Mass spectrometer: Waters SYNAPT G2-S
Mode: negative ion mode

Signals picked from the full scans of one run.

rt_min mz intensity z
7.17 783.243 6.9e3 -
7.17 371.079 6.6e3 -
7.17 358.162 6.4e3 -
7.17 367.050 6.0e3 -
7.17 204.069 5.8e3 -
7.17 269.140 5.3e3 -
7.17 343.099 5.2e3 -
7.17 333.122 4.9e3 -
7.17 533.169 4.5e3 -
7.17 260.059 4.0e3 -
7.17 409.162 3.9e3 -
7.17 474.109 3.7e3 -
7.17 898.288 3.6e3 -
7.17 205.052 3.0e3 -
7.19 216.124 2.1e4 -
7.19 363.166 1.3e4 -
7.19 260.989 7.1e3 -
7.19 495.190 6.3e3 -
7.19 164.071 5.5e3 -
7.19 1031.498 5.4e3 -
7.19 289.038 5.0e3 -
7.19 410.110 4.6e3 -
7.19 404.060 4.3e3 -
7.19 697.139 3.7e3 -
7.19 311.160 3.7e3 -
7.20 174.023 2.8e4 -
7.20 269.103 2.4e4 -
7.20 287.023 1.6e4 -
7.20 381.066 1.2e4 -
7.20 441.124 1.1e4 -
7.20 411.090 1.1e4 -
7.20 402.178 9.1e3 -
7.20 443.124 8.9e3 -
7.20 344.183 8.8e3 -
7.20 253.119 8.3e3 -
7.20 300.136 7.0e3 -
7.20 464.216 6.7e3 -
7.20 608.173 6.3e3 -
7.20 357.099 4.5e3 -
7.20 304.050 3.8e3 -
7.20 306.995 3.2e3 -
7.22 391.108 2.5e4 -
7.22 321.154 1.9e4 1
7.22 681.171 1.9e4 -
7.22 107.049 1.1e4 -
7.22 187.007 9.1e3 -
7.22 467.158 7.6e3 -
7.22 218.013 7.0e3 -
7.22 351.112 6.7e3 -
7.22 589.215 6.6e3 -
7.22 515.052 6.6e3 -
7.22 515.088 6.2e3 -
7.22 241.119 5.8e3 -
7.22 350.038 4.9e3 -
7.22 454.176 4.0e3 -
7.22 565.129 3.7e3 -
7.22 317.071 3.7e3 -
7.22 299.023 3.7e3 -
7.22 324.157 3.6e3 -
7.22 601.089 3.3e3 -
7.22 329.161 3.2e3 -
7.24 669.114 2.6e4 -
7.24 587.119 2.2e4 -
7.24 352.099 2.1e4 -
7.24 254.013 1.7e4 -
7.24 373.129 1.7e4 -
7.24 691.097 1.4e4 -
7.24 455.102 1.4e4 1
7.24 370.133 1.1e4 -
7.24 537.164 1.1e4 -
7.24 639.232 9.2e3 -
7.24 529.067 7.7e3 -
7.24 784.158 7.5e3 -
7.24 647.132 7.0e3 -
7.24 369.029 6.7e3 -
7.24 502.169 6.7e3 -
7.24 409.080 6.4e3 -
7.24 247.108 6.3e3 -
7.24 508.201 6.2e3 -
7.24 382.115 5.7e3 -
7.24 677.107 5.2e3 -
7.24 415.176 5.2e3 -
7.24 234.081 5.0e3 -
7.24 349.145 4.8e3 -
7.24 255.160 4.7e3 -
7.24 286.075 4.4e3 -
7.24 419.156 3.1e3 -
7.26 293.107 2.9e4 -
7.26 365.136 2.8e4 -
7.26 345.147 2.4e4 1
7.26 557.099 2.2e4 -
7.26 130.086 2.2e4 -
7.26 304.086 2.2e4 -
7.26 523.126 1.7e4 -
7.26 321.096 1.7e4 -
7.26 339.123 1.7e4 -
7.26 211.061 1.6e4 -
7.26 337.133 1.5e4 -
7.26 638.169 1.5e4 1
7.26 280.130 1.2e4 -
7.26 315.018 1.2e4 -
7.26 653.212 1.1e4 1
7.26 238.108 9.5e3 -
7.26 325.040 9.2e3 -
7.26 371.136 9.0e3 -
7.26 368.096 8.2e3 -
7.26 318.066 7.8e3 -
7.26 207.069 5.5e3 -
7.26 235.062 5.0e3 -
7.26 360.138 4.6e3 -
7.26 259.969 4.6e3 -
7.26 239.096 4.2e3 -
7.26 346.097 4.1e3 -
7.26 210.077 4.1e3 -
7.27 343.140 2.0e4 1
7.27 1067.277 1.5e4 -
7.27 265.075 1.1e4 -
7.27 283.130 1.1e4 -
7.27 292.123 1.0e4 -
7.27 258.135 9.0e3 -
7.27 353.071 7.9e3 -
7.27 288.091 6.9e3 -
7.27 460.093 6.5e3 -
7.27 415.136 6.1e3 -
7.27 387.123 5.8e3 -
7.27 525.128 5.7e3 -
7.27 451.034 5.6e3 -
7.27 405.050 5.4e3 -
7.27 292.084 4.6e3 -
7.27 223.064 4.5e3 -
7.27 351.056 3.3e3 -
7.27 343.104 3.3e3 -
7.29 615.072 2.4e4 1
7.29 296.089 2.3e4 -
7.29 495.121 2.3e4 1
7.29 239.060 2.2e4 -
7.29 477.140 2.0e4 1
7.29 267.091 1.8e4 -
7.29 1035.217 1.8e4 -
7.29 330.077 1.7e4 -
7.29 535.148 1.7e4 1
7.29 193.035 1.5e4 -
7.29 573.132 1.2e4 -
7.29 468.038 9.4e3 -
7.29 191.019 9.1e3 -
7.29 732.190 9.0e3 -
7.29 336.074 9.0e3 -
7.29 741.146 8.9e3 -
7.29 585.094 8.6e3 -
7.29 386.043 8.2e3 -
7.29 490.021 8.1e3 -
7.29 386.110 7.6e3 -
7.29 545.128 7.5e3 -
7.29 358.056 7.3e3 -
7.29 270.109 6.6e3 -
7.29 128.034 6.5e3 -
7.29 507.153 6.4e3 -
7.29 730.115 6.2e3 -
7.29 595.047 5.6e3 -
7.29 763.130 5.6e3 -
7.29 203.128 5.4e3 -
7.29 319.086 4.7e3 -
7.29 271.166 4.1e3 -
7.29 637.054 4.1e3 -
7.29 456.024 4.0e3 -
7.29 451.129 3.5e3 -
7.29 339.156 3.2e3 -
7.31 167.038 2.9e4 -
7.31 240.124 2.9e4 -
7.31 581.161 1.2e4 -
7.31 306.102 1.2e4 -
7.31 339.075 1.0e4 -
7.31 299.079 9.3e3 -
7.31 408.092 7.5e3 -
7.31 268.029 6.4e3 -
7.31 285.134 5.8e3 -
7.31 267.135 3.8e3 -
7.31 338.136 3.8e3 -
7.31 341.087 3.6e3 -
7.32 407.102 2.2e4 -
7.32 599.074 1.6e4 1
7.32 509.205 1.4e4 -
7.32 831.380 1.1e4 -
7.32 309.011 1.1e4 -
7.32 247.064 1.1e4 -
7.32 503.120 1.0e4 -
7.32 233.012 7.7e3 -
7.32 277.156 7.6e3 -
7.32 231.069 7.5e3 -
7.32 504.120 7.2e3 -
7.32 348.137 6.8e3 -
7.32 571.242 6.5e3 -
7.32 323.123 4.6e3 -
7.32 242.103 4.5e3 -
7.32 330.102 3.1e3 -
7.34 413.157 2.9e4 -
7.34 524.147 2.0e4 -
7.34 425.104 1.7e4 -
7.34 502.165 1.3e4 -
7.34 820.389 1.2e4 -
